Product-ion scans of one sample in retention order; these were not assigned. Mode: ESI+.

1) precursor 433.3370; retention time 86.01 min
(289.087 : 100.0),(275.143 : 89.2),(320.940 : 79.2),(141.109 : 55.1),(127.122 : 52.0),(322.972 : 45.9),(85.117 : 44.9),(293.150 : 37.0),(307.179 : 27.8),(148.976 : 21.3)

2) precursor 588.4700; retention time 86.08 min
(570.787 : 100.0),(571.614 : 86.6),(142.095 : 61.1),(532.310 : 32.1),(552.349 : 27.7),(537.626 : 25.2),(339.310 : 19.2),(476.354 : 17.4),(553.532 : 16.7),(546.052 : 15.8)

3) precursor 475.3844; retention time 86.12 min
(457.355 : 100.0),(317.159 : 64.2),(303.269 : 56.1),(289.151 : 31.7),(237.176 : 25.0),(141.122 : 22.2),(458.259 : 22.1),(149.172 : 21.4),(307.245 : 18.9),(355.218 : 17.8)

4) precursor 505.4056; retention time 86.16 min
(488.314 : 100.0),(487.395 : 62.4),(478.313 : 6.5),(459.449 : 6.2),(283.207 : 5.0),(445.495 : 4.9),(157.154 : 4.8),(477.696 : 4.6),(311.231 : 4.6),(346.153 : 4.5)

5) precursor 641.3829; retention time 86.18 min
(194.967 : 100.0),(623.531 : 62.2),(624.494 : 55.1),(585.522 : 24.8),(583.406 : 21.9),(283.159 : 21.7),(267.305 : 11.7),(622.555 : 10.7),(312.329 : 10.5),(310.347 : 10.4)

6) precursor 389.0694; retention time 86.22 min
(371.149 : 100.0),(370.330 : 21.9),(372.336 : 19.9),(332.171 : 11.9),(333.183 : 6.4),(330.867 : 6.3),(346.870 : 6.2),(379.987 : 4.7),(137.078 : 4.6),(212.172 : 4.5)

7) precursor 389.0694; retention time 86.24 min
(371.325 : 100.0),(372.362 : 31.4),(329.346 : 9.3),(277.218 : 6.4),(331.131 : 5.4),(304.368 : 5.1),(193.148 : 4.6),(357.307 : 4.2),(255.232 : 4.1),(346.354 : 3.6)

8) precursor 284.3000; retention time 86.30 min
(267.219 : 100.0),(249.217 : 59.7),(266.193 : 56.9),(248.246 : 22.9),(157.131 : 4.3),(200.239 : 3.7),(158.191 : 3.7),(213.157 : 3.6),(143.167 : 3.4),(224.138 : 2.8)

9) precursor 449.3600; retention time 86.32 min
(290.162 : 100.0),(291.214 : 99.1),(141.141 : 87.1),(142.092 : 66.5),(431.426 : 50.5),(289.104 : 45.9),(309.284 : 42.8),(432.338 : 20.4),(392.960 : 13.8),(149.061 : 13.2)

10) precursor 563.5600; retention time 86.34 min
(282.203 : 100.0),(545.436 : 48.2),(546.757 : 43.3),(293.163 : 28.6),(507.401 : 19.8),(237.006 : 19.3),(327.240 : 12.0),(313.337 : 8.9),(255.221 : 7.0),(247.162 : 6.1)

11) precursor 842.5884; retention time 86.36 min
(823.970 : 100.0),(782.524 : 64.9),(587.456 : 62.0),(585.710 : 60.5),(603.826 : 46.8),(787.707 : 44.6),(833.720 : 36.1),(557.198 : 33.1),(313.267 : 31.2),(569.789 : 27.4)

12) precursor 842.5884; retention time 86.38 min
(823.889 : 100.0),(824.825 : 97.0),(184.151 : 65.3),(826.013 : 54.2),(785.915 : 53.9),(807.801 : 43.6),(782.404 : 42.1),(787.377 : 35.1),(784.052 : 34.6),(571.695 : 32.5)

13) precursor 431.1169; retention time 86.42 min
(98.985 : 100.0),(208.955 : 21.6),(316.928 : 15.2),(210.952 : 13.0),(361.028 : 5.1),(195.036 : 3.2),(413.080 : 2.7),(343.021 : 2.4),(174.150 : 2.2),(311.298 : 2.1)

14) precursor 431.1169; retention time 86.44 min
(320.893 : 100.0),(318.889 : 58.9),(237.068 : 35.3),(375.178 : 13.8),(413.312 : 13.7),(208.911 : 12.2),(321.857 : 6.1),(412.486 : 4.9),(211.004 : 4.8),(342.958 : 4.4)

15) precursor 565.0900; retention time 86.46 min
(509.223 : 100.0),(371.032 : 38.6),(309.278 : 22.6),(281.252 : 18.6),(271.234 : 13.4),(547.693 : 12.4),(335.136 : 12.2),(546.942 : 8.7),(453.227 : 6.6),(310.228 : 5.8)

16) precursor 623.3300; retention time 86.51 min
(623.323 : 100.0),(434.162 : 80.1),(433.159 : 46.6),(435.165 : 39.7),(117.011 : 26.8),(147.118 : 26.6),(245.000 : 19.0),(314.928 : 18.4),(148.122 : 12.7),(378.100 : 11.7)

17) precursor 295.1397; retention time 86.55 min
(277.091 : 100.0),(278.141 : 35.0),(263.283 : 33.6),(237.126 : 29.2),(253.035 : 24.9),(249.252 : 19.5),(207.184 : 18.7),(193.142 : 14.1),(235.101 : 13.8),(267.118 : 13.3)

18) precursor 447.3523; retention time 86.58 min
(289.136 : 100.0),(141.088 : 75.2),(307.182 : 33.9),(85.082 : 24.1),(99.110 : 18.9),(148.984 : 7.6)

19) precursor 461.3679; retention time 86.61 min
(303.080 : 100.0),(289.137 : 89.6),(141.052 : 68.8),(155.090 : 62.9),(99.077 : 53.1),(85.088 : 44.9),(307.175 : 43.6),(321.169 : 32.1),(443.328 : 23.6),(148.871 : 14.3)

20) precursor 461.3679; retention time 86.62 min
(289.137 : 100.0),(303.119 : 97.2),(141.043 : 78.0),(307.269 : 42.0),(99.092 : 41.6),(321.222 : 37.9),(85.087 : 31.2),(443.544 : 17.9),(149.034 : 12.6),(444.327 : 7.5)

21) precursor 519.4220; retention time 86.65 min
(501.440 : 100.0),(502.491 : 38.4),(283.214 : 17.7),(483.485 : 12.3),(445.318 : 12.0),(463.332 : 10.7),(267.275 : 9.2),(348.384 : 8.5),(269.165 : 8.4),(510.948 : 7.4)

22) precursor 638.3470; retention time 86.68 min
(582.252 : 100.0),(526.189 : 26.4),(581.249 : 13.2),(393.091 : 8.8),(525.186 : 7.0),(394.094 : 6.8),(337.027 : 3.6),(338.030 : 2.7),(470.125 : 2.7)

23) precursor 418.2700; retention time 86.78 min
(400.383 : 100.0),(401.350 : 78.6),(362.198 : 49.0),(358.218 : 44.4),(164.954 : 38.7),(251.063 : 25.3),(237.028 : 20.9),(390.278 : 20.1),(376.175 : 16.7),(182.065 : 16.4)

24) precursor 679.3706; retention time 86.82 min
(662.545 : 100.0),(661.501 : 87.7),(619.637 : 25.2),(669.981 : 19.2),(539.598 : 13.4),(436.387 : 13.3),(509.459 : 13.0),(547.671 : 12.6),(623.493 : 11.4),(405.340 : 11.2)

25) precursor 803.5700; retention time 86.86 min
(219.157 : 100.0),(220.077 : 82.9),(786.499 : 58.7),(785.519 : 46.4),(221.171 : 29.6),(709.247 : 17.7),(204.084 : 13.7),(730.559 : 10.9),(781.297 : 9.3),(787.345 : 8.9)

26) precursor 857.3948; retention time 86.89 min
(839.758 : 100.0),(839.049 : 75.7),(194.972 : 60.4),(766.672 : 47.8),(765.516 : 46.0),(237.205 : 45.4),(600.578 : 43.1),(787.059 : 39.5),(493.555 : 37.1),(663.471 : 33.6)

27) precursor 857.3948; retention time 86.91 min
(839.673 : 100.0),(838.860 : 45.6),(773.067 : 43.0),(798.093 : 41.0),(194.986 : 40.9),(797.097 : 39.0),(237.083 : 33.9),(709.450 : 28.6),(812.170 : 25.3),(800.020 : 24.6)

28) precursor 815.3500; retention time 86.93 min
(183.992 : 100.0),(797.749 : 70.6),(194.996 : 69.9),(796.884 : 23.4),(559.584 : 12.9),(620.783 : 10.4),(798.727 : 9.1),(596.427 : 9.1),(557.469 : 8.3),(621.460 : 7.4)

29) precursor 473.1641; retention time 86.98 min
(195.038 : 100.0),(237.086 : 48.5),(116.969 : 30.8),(407.236 : 5.4),(106.928 : 5.2),(208.938 : 5.1),(412.196 : 5.0),(235.878 : 4.9),(126.107 : 4.8),(309.237 : 4.7)

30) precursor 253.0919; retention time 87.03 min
(235.110 : 100.0),(108.928 : 76.3),(116.969 : 75.2),(168.986 : 63.0),(132.964 : 56.8),(211.033 : 42.3),(150.957 : 28.1),(193.005 : 21.3),(98.986 : 12.1),(150.975 : 12.1)

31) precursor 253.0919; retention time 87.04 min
(235.198 : 100.0),(193.014 : 91.5),(211.014 : 75.0),(195.076 : 23.0),(236.176 : 12.1),(175.122 : 10.8),(207.176 : 9.7),(177.182 : 9.4),(197.173 : 9.4),(149.187 : 7.2)

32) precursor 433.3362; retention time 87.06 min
(149.025 : 100.0),(98.985 : 91.4),(245.000 : 21.1),(377.098 : 16.0),(210.952 : 11.0),(321.030 : 10.3),(208.956 : 9.3),(147.119 : 7.0),(337.333 : 5.1),(363.315 : 4.4)

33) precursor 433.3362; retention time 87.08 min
(275.176 : 100.0),(289.270 : 97.5),(141.080 : 80.2),(127.079 : 73.7),(320.992 : 50.0),(322.895 : 41.9),(148.967 : 31.0),(307.227 : 29.9),(293.225 : 27.2),(416.338 : 22.3)

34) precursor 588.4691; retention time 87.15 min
(571.547 : 100.0),(570.416 : 98.8),(142.147 : 53.7),(528.451 : 14.4),(370.258 : 13.7),(560.761 : 12.2),(553.270 : 12.2),(227.244 : 11.6),(546.265 : 11.2),(529.124 : 11.1)

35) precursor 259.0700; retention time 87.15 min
(259.068 : 100.0),(217.020 : 11.1),(156.962 : 7.0),(114.915 : 5.3),(116.970 : 1.2),(152.171 : 1.1),(244.790 : 1.1),(177.077 : 1.0),(205.953 : 0.9),(212.987 : 0.9)

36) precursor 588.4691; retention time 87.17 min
(571.519 : 100.0),(570.577 : 98.9),(142.156 : 47.6),(528.801 : 38.7),(370.306 : 36.3),(569.863 : 35.5),(530.478 : 34.9),(376.432 : 27.3),(128.155 : 24.8),(552.586 : 23.9)

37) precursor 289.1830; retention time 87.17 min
(172.973 : 100.0),(174.916 : 90.8),(229.036 : 23.3),(116.910 : 15.1),(190.984 : 13.3),(144.942 : 12.8),(224.968 : 9.1),(160.978 : 7.2),(162.975 : 7.2),(106.088 : 7.1)

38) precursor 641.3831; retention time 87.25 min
(194.943 : 100.0),(624.539 : 86.3),(623.568 : 70.0),(605.509 : 33.8),(622.820 : 27.3),(409.486 : 20.8),(585.336 : 19.6),(597.609 : 19.2),(165.122 : 15.4),(633.576 : 15.3)

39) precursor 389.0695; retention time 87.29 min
(371.291 : 100.0),(372.290 : 60.8),(357.120 : 13.5),(327.024 : 8.6),(347.222 : 7.9),(333.327 : 7.2),(353.305 : 6.5),(304.273 : 6.1),(217.093 : 5.8),(104.099 : 5.7)

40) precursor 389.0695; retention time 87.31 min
(371.210 : 100.0),(372.269 : 29.4),(347.150 : 10.6),(317.289 : 9.8),(315.282 : 6.0),(353.230 : 5.2),(289.255 : 5.2),(329.141 : 5.1),(328.409 : 4.6),(223.192 : 4.3)

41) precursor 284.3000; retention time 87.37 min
(267.252 : 100.0),(266.220 : 72.6),(248.244 : 37.7),(256.314 : 4.5),(164.151 : 4.3),(199.173 : 3.4),(192.202 : 3.4),(171.188 : 3.3),(179.228 : 2.7),(213.272 : 2.6)

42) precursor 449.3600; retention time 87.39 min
(141.050 : 100.0),(291.252 : 96.9),(290.138 : 94.6),(142.052 : 87.1),(431.464 : 48.3),(308.188 : 42.6),(309.189 : 41.2),(289.279 : 37.5),(99.035 : 31.3),(393.309 : 22.0)

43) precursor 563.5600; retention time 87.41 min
(282.293 : 100.0),(545.468 : 26.9),(546.833 : 24.9),(293.180 : 21.9),(507.441 : 18.7),(237.161 : 14.0),(327.374 : 8.7),(255.239 : 6.9),(313.276 : 6.6),(265.308 : 5.9)

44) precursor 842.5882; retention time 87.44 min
(824.905 : 100.0),(311.179 : 30.3),(823.761 : 29.4),(781.269 : 26.9),(636.397 : 26.3),(787.570 : 26.2),(585.736 : 25.9),(563.523 : 25.9),(825.746 : 24.4),(808.073 : 21.8)

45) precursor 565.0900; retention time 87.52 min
(509.147 : 100.0),(370.998 : 42.2),(309.346 : 25.6),(281.300 : 19.4),(547.602 : 16.5),(335.202 : 13.0),(453.249 : 8.1),(327.330 : 7.7),(271.233 : 7.2),(279.152 : 6.4)

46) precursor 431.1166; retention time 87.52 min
(98.985 : 100.0),(208.955 : 21.3),(316.929 : 17.2),(210.952 : 8.6),(361.031 : 5.6),(413.080 : 5.1),(195.038 : 4.3),(311.298 : 3.0),(237.088 : 2.7),(149.048 : 2.0)

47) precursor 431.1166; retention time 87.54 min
(320.988 : 100.0),(237.159 : 65.5),(318.949 : 55.2),(413.217 : 37.4),(375.211 : 32.6),(414.194 : 10.9),(209.014 : 9.4),(412.503 : 8.5),(343.053 : 7.3),(342.364 : 6.4)

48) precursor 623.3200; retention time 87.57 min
(623.323 : 100.0),(434.162 : 20.3),(433.159 : 12.1),(429.070 : 10.7),(435.164 : 8.0),(117.011 : 7.7),(417.164 : 6.7),(314.927 : 4.3),(361.098 : 3.5),(272.212 : 3.1)

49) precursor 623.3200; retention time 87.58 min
(567.285 : 100.0),(417.138 : 58.4),(511.242 : 32.7),(566.310 : 23.2),(510.184 : 17.5),(429.129 : 10.3),(434.246 : 9.2),(337.203 : 9.2),(361.053 : 8.4),(336.165 : 7.5)

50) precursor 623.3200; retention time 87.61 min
(567.356 : 100.0),(417.216 : 68.9),(511.253 : 36.6),(566.336 : 34.3),(510.242 : 16.1),(429.137 : 14.5),(434.301 : 13.1),(361.134 : 12.0),(336.299 : 11.5),(272.225 : 10.3)

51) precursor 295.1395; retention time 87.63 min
(277.291 : 100.0),(278.214 : 31.2),(237.117 : 14.5),(235.163 : 13.9),(253.152 : 12.3),(123.157 : 7.9),(259.310 : 6.7),(247.090 : 6.5),(149.107 : 6.2),(286.319 : 5.6)

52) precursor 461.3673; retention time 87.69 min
(289.168 : 100.0),(303.222 : 70.3),(141.129 : 61.0),(155.101 : 51.8),(99.086 : 41.8),(85.103 : 38.2),(307.173 : 34.5),(321.257 : 31.2),(443.540 : 9.4),(288.077 : 9.0)

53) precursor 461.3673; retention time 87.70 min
(289.143 : 100.0),(303.085 : 69.0),(141.058 : 55.6),(155.124 : 50.6),(307.245 : 45.0),(99.096 : 43.8),(321.190 : 33.7),(443.424 : 13.8),(148.990 : 8.8),(166.991 : 3.8)

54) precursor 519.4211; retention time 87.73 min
(501.570 : 100.0),(502.516 : 47.6),(503.469 : 29.0),(459.292 : 22.6),(447.302 : 15.6),(475.836 : 14.6),(403.380 : 14.1),(460.700 : 12.2),(491.532 : 11.5),(492.500 : 11.3)

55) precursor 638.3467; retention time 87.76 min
(582.252 : 100.0),(526.189 : 26.6),(581.248 : 13.9),(525.185 : 9.1),(393.090 : 8.6),(394.093 : 7.8),(337.027 : 3.0)

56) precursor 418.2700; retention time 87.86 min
(362.200 : 100.0),(400.345 : 86.0),(401.406 : 78.0),(361.004 : 53.2),(136.904 : 26.0),(382.346 : 19.9),(339.307 : 19.7),(383.306 : 17.2),(377.143 : 16.5),(388.168 : 15.6)

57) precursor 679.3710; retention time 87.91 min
(661.728 : 100.0),(662.607 : 88.3),(619.608 : 11.5),(565.510 : 10.0),(502.935 : 8.0),(453.292 : 7.5),(437.488 : 7.4),(516.687 : 7.3),(467.688 : 7.3),(491.549 : 7.3)

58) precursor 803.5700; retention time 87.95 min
(219.123 : 100.0),(220.247 : 72.6),(785.529 : 52.6),(786.538 : 39.9),(221.145 : 19.8),(730.557 : 18.7),(709.419 : 15.5),(745.663 : 8.6),(184.075 : 6.6),(768.565 : 6.4)

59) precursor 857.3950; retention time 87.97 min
(839.379 : 100.0),(194.981 : 42.7),(822.775 : 24.0),(840.515 : 19.8),(800.768 : 18.2),(551.404 : 16.9),(794.870 : 16.8),(725.666 : 16.5),(821.772 : 15.0),(236.964 : 14.3)

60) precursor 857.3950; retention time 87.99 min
(839.795 : 100.0),(797.872 : 66.4),(821.625 : 44.1),(838.939 : 36.5),(783.833 : 36.3),(768.999 : 34.4),(767.033 : 23.7),(195.053 : 23.4),(663.715 : 21.5),(538.342 : 20.5)

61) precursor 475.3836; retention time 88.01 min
(457.357 : 100.0),(289.140 : 54.9),(419.373 : 47.4),(303.324 : 37.5),(307.219 : 36.0),(458.447 : 31.4),(317.263 : 28.1),(113.094 : 27.1),(155.189 : 24.3),(335.306 : 19.2)

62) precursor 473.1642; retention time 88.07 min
(195.038 : 100.0),(237.085 : 34.7),(116.969 : 22.3),(134.981 : 5.6),(330.248 : 5.2),(229.785 : 4.8),(341.868 : 4.7),(117.024 : 4.3),(159.142 : 4.3),(146.973 : 4.1)

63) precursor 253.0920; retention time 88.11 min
(235.110 : 100.0),(168.986 : 80.1),(116.969 : 78.8),(108.928 : 70.7),(132.964 : 68.8),(211.033 : 50.6),(150.957 : 28.1),(193.005 : 24.5),(195.037 : 12.9),(126.938 : 11.3)

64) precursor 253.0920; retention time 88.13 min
(192.947 : 100.0),(211.051 : 60.9),(235.175 : 55.9),(195.039 : 27.4),(221.212 : 9.8),(197.217 : 9.3),(151.020 : 9.1),(217.116 : 9.0),(168.937 : 8.9),(179.205 : 8.8)

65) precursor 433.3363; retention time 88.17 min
(98.985 : 100.0),(149.025 : 62.7),(210.952 : 15.1),(244.999 : 13.0),(208.955 : 10.5),(377.095 : 10.4),(321.034 : 7.3),(147.119 : 6.7),(99.031 : 4.1),(116.059 : 3.7)

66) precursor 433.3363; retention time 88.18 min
(275.125 : 100.0),(289.126 : 88.5),(320.924 : 65.2),(127.087 : 63.2),(141.076 : 62.1),(85.104 : 39.4),(322.947 : 38.5),(293.209 : 31.9),(377.121 : 31.5),(149.015 : 30.2)

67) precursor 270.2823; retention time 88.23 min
(158.183 : 100.0),(252.158 : 97.2),(253.222 : 40.6),(210.172 : 23.5),(234.274 : 20.3),(229.070 : 14.4),(216.156 : 12.7),(126.107 : 11.8),(225.061 : 10.3),(215.150 : 9.6)

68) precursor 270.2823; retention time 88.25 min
(158.118 : 100.0),(252.231 : 75.4),(253.281 : 39.9),(234.257 : 10.9),(156.095 : 8.3),(227.112 : 8.2),(212.135 : 8.0),(229.288 : 7.4),(239.088 : 7.3),(226.146 : 6.9)

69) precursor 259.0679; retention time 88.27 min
(241.131 : 100.0),(227.287 : 64.2),(200.994 : 34.6),(175.106 : 26.1),(156.998 : 24.2),(185.120 : 20.7),(199.254 : 18.6),(216.969 : 18.2),(224.246 : 17.5),(189.150 : 16.1)

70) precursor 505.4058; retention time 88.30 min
(488.359 : 100.0),(487.450 : 49.1),(478.321 : 8.0),(496.930 : 7.3),(227.250 : 6.5),(445.373 : 6.0),(432.201 : 5.3),(447.008 : 4.8),(489.433 : 4.1),(431.349 : 3.9)

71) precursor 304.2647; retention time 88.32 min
(286.025 : 100.0),(287.143 : 75.3),(261.938 : 32.7),(268.313 : 30.0),(219.110 : 23.5),(166.134 : 19.3),(276.110 : 16.4),(216.236 : 16.2),(260.035 : 15.2),(219.918 : 13.5)

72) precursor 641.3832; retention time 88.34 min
(195.028 : 100.0),(623.382 : 94.2),(624.465 : 87.4),(283.331 : 27.5),(585.438 : 21.3),(584.539 : 16.1),(359.227 : 14.4),(581.418 : 13.5),(571.683 : 13.1),(284.297 : 11.9)

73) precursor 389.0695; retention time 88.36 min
(371.178 : 100.0),(372.231 : 52.6),(370.399 : 18.8),(333.094 : 13.8),(329.300 : 13.1),(167.044 : 10.5),(283.284 : 7.9),(195.122 : 7.9),(262.186 : 7.0),(279.180 : 7.0)

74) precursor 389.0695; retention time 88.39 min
(371.206 : 100.0),(372.319 : 43.1),(304.282 : 9.1),(329.334 : 6.9),(331.080 : 6.8),(353.321 : 5.2),(354.242 : 4.7),(136.047 : 4.4),(95.125 : 4.4),(315.925 : 3.9)

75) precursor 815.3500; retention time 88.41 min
(184.020 : 100.0),(194.987 : 45.1),(797.837 : 38.8),(797.022 : 8.3),(757.527 : 6.4),(799.670 : 5.4),(185.047 : 4.6),(771.430 : 4.1),(753.015 : 3.9),(798.453 : 3.6)

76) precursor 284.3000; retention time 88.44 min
(267.261 : 100.0),(266.289 : 56.4),(249.268 : 51.1),(248.302 : 28.8),(247.266 : 7.1),(158.096 : 3.7),(214.273 : 3.4),(192.247 : 2.6),(163.192 : 2.5),(129.171 : 2.4)

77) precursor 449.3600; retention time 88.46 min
(291.125 : 100.0),(290.110 : 97.7),(142.132 : 72.9),(141.038 : 71.6),(308.273 : 56.9),(85.094 : 32.6),(289.154 : 28.6),(309.233 : 27.2),(431.432 : 24.9),(432.503 : 23.0)

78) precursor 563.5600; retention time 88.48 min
(282.212 : 100.0),(563.568 : 50.8),(293.119 : 33.6),(545.541 : 31.5),(546.991 : 30.8),(507.356 : 23.3),(237.140 : 16.6),(546.357 : 10.1),(265.197 : 8.1),(307.365 : 8.0)

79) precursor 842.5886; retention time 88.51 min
(824.907 : 100.0),(824.169 : 51.5),(825.921 : 33.5),(782.653 : 29.5),(184.087 : 29.1),(781.760 : 27.4),(474.289 : 23.3),(738.692 : 20.6),(601.475 : 18.1),(329.100 : 17.0)

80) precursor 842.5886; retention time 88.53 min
(824.858 : 100.0),(826.031 : 62.0),(823.883 : 59.9),(568.672 : 48.1),(184.041 : 43.8),(547.849 : 33.2),(558.607 : 33.0),(807.723 : 27.3),(614.651 : 24.5),(251.114 : 21.3)

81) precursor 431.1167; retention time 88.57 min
(98.985 : 100.0),(316.930 : 25.2),(208.955 : 24.4),(210.952 : 9.9),(361.029 : 6.9),(413.082 : 6.5),(195.038 : 4.8),(311.299 : 4.2),(237.084 : 3.6),(174.150 : 2.8)

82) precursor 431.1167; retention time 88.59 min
(237.095 : 100.0),(321.005 : 65.9),(413.193 : 45.5),(375.279 : 44.7),(318.972 : 35.0),(343.137 : 25.1),(414.187 : 15.2),(311.315 : 8.2),(342.076 : 7.6),(307.340 : 7.5)

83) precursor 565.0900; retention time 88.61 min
(509.224 : 100.0),(371.050 : 48.2),(309.320 : 19.3),(281.254 : 17.3),(335.178 : 16.0),(547.512 : 15.7),(271.251 : 13.2),(453.219 : 7.0),(548.425 : 6.4),(279.162 : 5.5)

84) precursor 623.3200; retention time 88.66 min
(623.323 : 100.0),(434.161 : 89.0),(435.164 : 43.2),(433.158 : 38.3),(117.011 : 34.8),(147.118 : 30.8),(245.000 : 22.3),(314.927 : 20.8),(148.122 : 16.6),(378.097 : 14.1)

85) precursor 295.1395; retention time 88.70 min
(277.205 : 100.0),(278.233 : 19.3),(253.028 : 16.4),(259.224 : 16.2),(234.866 : 14.6),(237.169 : 11.7),(249.314 : 8.2),(165.093 : 8.1),(181.146 : 7.4),(239.150 : 7.3)

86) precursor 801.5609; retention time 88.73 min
(219.176 : 100.0),(184.075 : 50.4),(431.071 : 19.7),(316.931 : 9.1),(432.077 : 9.1),(417.950 : 8.1),(215.239 : 7.6),(513.200 : 7.2),(669.570 : 7.1),(421.704 : 6.9)

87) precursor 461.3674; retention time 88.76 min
(289.192 : 100.0),(303.139 : 71.6),(141.054 : 67.9),(155.053 : 44.0),(307.170 : 38.5),(99.099 : 31.8),(85.077 : 29.8),(321.279 : 26.5),(443.465 : 11.3),(148.980 : 11.3)

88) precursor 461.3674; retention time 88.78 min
(303.151 : 100.0),(289.113 : 99.7),(141.187 : 85.6),(155.101 : 55.6),(307.211 : 52.5),(321.264 : 44.3),(99.121 : 40.8),(149.073 : 19.3),(443.448 : 18.2),(113.110 : 6.9)

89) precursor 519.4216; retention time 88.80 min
(501.564 : 100.0),(503.317 : 29.4),(459.412 : 28.9),(311.315 : 19.2),(283.247 : 14.8),(325.345 : 10.7),(432.306 : 10.0),(483.549 : 9.7),(191.239 : 9.3),(255.264 : 8.7)

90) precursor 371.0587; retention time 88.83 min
(328.975 : 100.0),(195.008 : 23.3),(353.033 : 18.8),(355.094 : 17.3),(295.003 : 10.2),(310.991 : 8.0),(259.205 : 4.5),(237.104 : 2.5),(268.928 : 2.5),(329.781 : 2.1)

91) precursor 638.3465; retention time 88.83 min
(582.252 : 100.0),(526.189 : 24.9),(581.248 : 13.1),(393.091 : 8.6),(525.184 : 8.2),(394.094 : 7.1),(337.027 : 4.4),(338.031 : 2.1)

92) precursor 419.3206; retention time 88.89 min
(275.162 : 100.0),(401.293 : 79.9),(127.088 : 74.9),(85.090 : 47.0),(293.154 : 32.0),(261.068 : 21.8),(148.967 : 19.7),(402.268 : 14.3),(289.144 : 11.0),(279.146 : 10.5)

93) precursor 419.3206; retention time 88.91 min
(275.180 : 100.0),(127.162 : 84.8),(401.424 : 68.8),(293.227 : 41.2),(261.231 : 32.1),(149.063 : 30.7),(113.111 : 17.7),(289.153 : 16.0),(307.231 : 12.5),(279.169 : 11.1)

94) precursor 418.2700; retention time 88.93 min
(400.349 : 100.0),(362.279 : 71.8),(358.340 : 56.1),(401.320 : 53.9),(372.227 : 20.2),(237.037 : 16.9),(344.311 : 15.5),(201.154 : 15.3),(165.081 : 15.3),(388.287 : 15.3)

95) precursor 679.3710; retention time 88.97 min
(662.518 : 100.0),(661.649 : 86.3),(476.462 : 15.1),(609.722 : 11.1),(533.516 : 10.8),(651.649 : 10.7),(623.464 : 10.6),(582.570 : 10.0),(635.499 : 9.6),(585.422 : 9.6)

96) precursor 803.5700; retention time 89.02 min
(219.217 : 100.0),(220.094 : 75.3),(786.659 : 45.8),(785.827 : 30.2),(221.225 : 20.9),(203.183 : 16.8),(545.886 : 15.3),(767.263 : 14.7),(709.442 : 14.5),(784.831 : 11.4)

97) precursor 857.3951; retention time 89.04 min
(839.814 : 100.0),(195.070 : 30.3),(601.622 : 26.7),(797.344 : 23.8),(587.773 : 22.9),(600.620 : 20.0),(795.078 : 16.3),(378.930 : 16.2),(822.889 : 16.2),(612.653 : 15.1)

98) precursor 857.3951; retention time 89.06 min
(839.864 : 100.0),(838.726 : 56.2),(195.089 : 46.2),(811.697 : 45.2),(787.780 : 36.4),(695.769 : 33.0),(622.062 : 32.4),(685.873 : 28.1),(573.626 : 24.8),(797.724 : 23.4)

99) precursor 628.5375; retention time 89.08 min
(611.576 : 100.0),(586.983 : 28.5),(610.547 : 26.5),(542.783 : 26.3),(344.273 : 19.8),(570.473 : 15.6),(530.616 : 12.0),(584.341 : 11.1),(452.894 : 10.4),(295.080 : 9.7)

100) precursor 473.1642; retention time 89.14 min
(195.038 : 100.0),(237.086 : 54.6),(116.969 : 25.6),(432.374 : 5.7),(155.116 : 5.4),(358.867 : 5.3),(278.813 : 5.3),(161.036 : 5.2),(180.911 : 5.0),(98.094 : 5.0)

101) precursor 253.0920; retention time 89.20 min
(192.980 : 100.0),(235.166 : 72.9),(211.044 : 70.1),(195.083 : 26.1),(150.958 : 9.5),(197.116 : 8.0),(175.089 : 7.2),(98.968 : 5.0),(236.095 : 4.1),(225.120 : 3.8)

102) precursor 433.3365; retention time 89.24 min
(98.985 : 100.0),(149.025 : 74.4),(210.952 : 19.4),(377.097 : 14.1),(245.000 : 14.0),(208.956 : 13.3),(147.118 : 7.8),(321.032 : 7.6),(223.055 : 4.5),(284.944 : 4.5)

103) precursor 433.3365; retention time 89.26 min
(289.059 : 100.0),(275.124 : 95.5),(127.080 : 66.9),(320.888 : 64.7),(141.100 : 59.8),(322.958 : 45.1),(85.091 : 43.0),(377.161 : 36.2),(293.218 : 26.3),(307.208 : 25.5)

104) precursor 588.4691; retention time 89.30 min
(142.088 : 100.0),(571.583 : 91.2),(570.495 : 76.9),(343.294 : 29.7),(293.074 : 13.8),(152.176 : 13.7),(512.451 : 13.0),(461.427 : 12.7),(329.259 : 12.4),(395.173 : 11.6)

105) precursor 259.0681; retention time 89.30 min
(259.068 : 100.0),(217.020 : 13.5),(156.962 : 10.7),(114.915 : 9.4),(245.137 : 1.8),(171.207 : 1.7)

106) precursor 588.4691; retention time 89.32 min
(571.509 : 100.0),(570.575 : 72.5),(142.096 : 66.1),(528.135 : 21.2),(512.491 : 15.6),(400.048 : 14.8),(511.602 : 14.0),(370.224 : 13.8),(579.881 : 11.9),(530.439 : 11.7)

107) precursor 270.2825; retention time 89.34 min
(252.186 : 100.0),(158.122 : 74.6),(253.277 : 47.6),(234.255 : 20.1),(211.259 : 12.4),(212.835 : 12.3),(214.198 : 11.3),(210.105 : 8.5),(154.009 : 7.7),(146.977 : 7.3)

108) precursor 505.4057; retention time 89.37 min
(488.405 : 100.0),(487.458 : 45.5),(445.335 : 10.7),(469.548 : 5.8),(417.242 : 5.4),(478.316 : 5.2),(489.324 : 5.2),(446.375 : 4.7),(209.268 : 4.7),(227.288 : 4.6)

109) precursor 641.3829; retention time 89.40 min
(623.577 : 100.0),(195.005 : 87.7),(624.631 : 76.4),(583.256 : 29.6),(622.703 : 21.4),(584.417 : 18.1),(481.487 : 16.1),(311.278 : 16.0),(582.217 : 15.9),(453.453 : 12.7)

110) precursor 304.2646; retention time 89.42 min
(286.248 : 100.0),(287.288 : 75.6),(245.992 : 24.8),(167.125 : 19.8),(262.259 : 18.4),(247.284 : 14.9),(269.028 : 13.7),(276.143 : 12.9),(244.019 : 12.7),(177.215 : 11.3)

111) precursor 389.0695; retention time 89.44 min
(371.223 : 100.0),(372.287 : 49.0),(329.369 : 15.5),(331.380 : 11.5),(361.338 : 6.1),(297.244 : 5.5),(255.221 : 5.5),(330.216 : 5.0),(343.242 : 4.9),(347.173 : 4.7)

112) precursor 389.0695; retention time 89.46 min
(371.259 : 100.0),(372.242 : 64.4),(370.358 : 22.1),(346.287 : 9.7),(331.239 : 8.9),(229.181 : 7.0),(262.180 : 6.3),(329.191 : 5.9),(347.206 : 5.9),(291.247 : 5.7)

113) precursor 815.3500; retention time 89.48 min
(184.027 : 100.0),(797.747 : 60.5),(194.981 : 43.8),(796.774 : 13.3),(798.801 : 10.7),(559.377 : 8.3),(740.337 : 6.6),(553.504 : 5.8),(755.738 : 5.4),(730.727 : 5.2)

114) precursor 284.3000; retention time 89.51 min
(267.233 : 100.0),(266.195 : 57.5),(249.235 : 52.3),(248.236 : 33.0),(247.285 : 8.0),(164.184 : 4.7),(199.192 : 3.7),(256.283 : 3.7),(200.231 : 3.4),(227.283 : 3.3)

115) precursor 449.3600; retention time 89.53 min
(290.145 : 100.0),(291.173 : 82.5),(142.127 : 76.9),(141.091 : 72.2),(431.367 : 43.3),(289.083 : 38.5),(309.236 : 38.2),(308.254 : 34.7),(99.126 : 34.1),(85.088 : 31.9)

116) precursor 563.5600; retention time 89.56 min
(282.194 : 100.0),(563.567 : 59.7),(293.215 : 34.5),(546.994 : 31.2),(545.491 : 26.4),(507.311 : 23.7),(237.044 : 21.5),(327.328 : 12.6),(209.144 : 10.9),(546.243 : 9.7)

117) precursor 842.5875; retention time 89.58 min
(824.112 : 100.0),(559.493 : 43.4),(825.037 : 34.4),(687.639 : 34.3),(825.869 : 29.9),(769.287 : 28.4),(785.371 : 25.4),(575.528 : 21.0),(537.686 : 20.7),(587.697 : 19.8)

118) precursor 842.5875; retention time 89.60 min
(824.237 : 100.0),(825.880 : 71.4),(795.559 : 61.0),(558.271 : 50.3),(184.028 : 48.2),(783.827 : 47.7),(749.641 : 40.4),(567.455 : 33.9),(561.492 : 33.7),(594.467 : 27.4)

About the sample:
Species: Mus musculus
MS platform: LTQ Orbitrap Velos
Preparation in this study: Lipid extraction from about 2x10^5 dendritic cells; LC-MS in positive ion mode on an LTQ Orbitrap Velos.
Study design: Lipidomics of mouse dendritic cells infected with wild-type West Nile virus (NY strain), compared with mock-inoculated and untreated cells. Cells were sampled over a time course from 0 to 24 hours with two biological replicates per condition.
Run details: material: dendritic cells; time: 4 h; method: lipidomics, positive mode, LTQ Orbitrap Velos; treatment: mock inoculum
Project: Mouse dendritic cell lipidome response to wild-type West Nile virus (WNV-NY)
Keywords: omics, proteomics, West Nile virus
MassIVE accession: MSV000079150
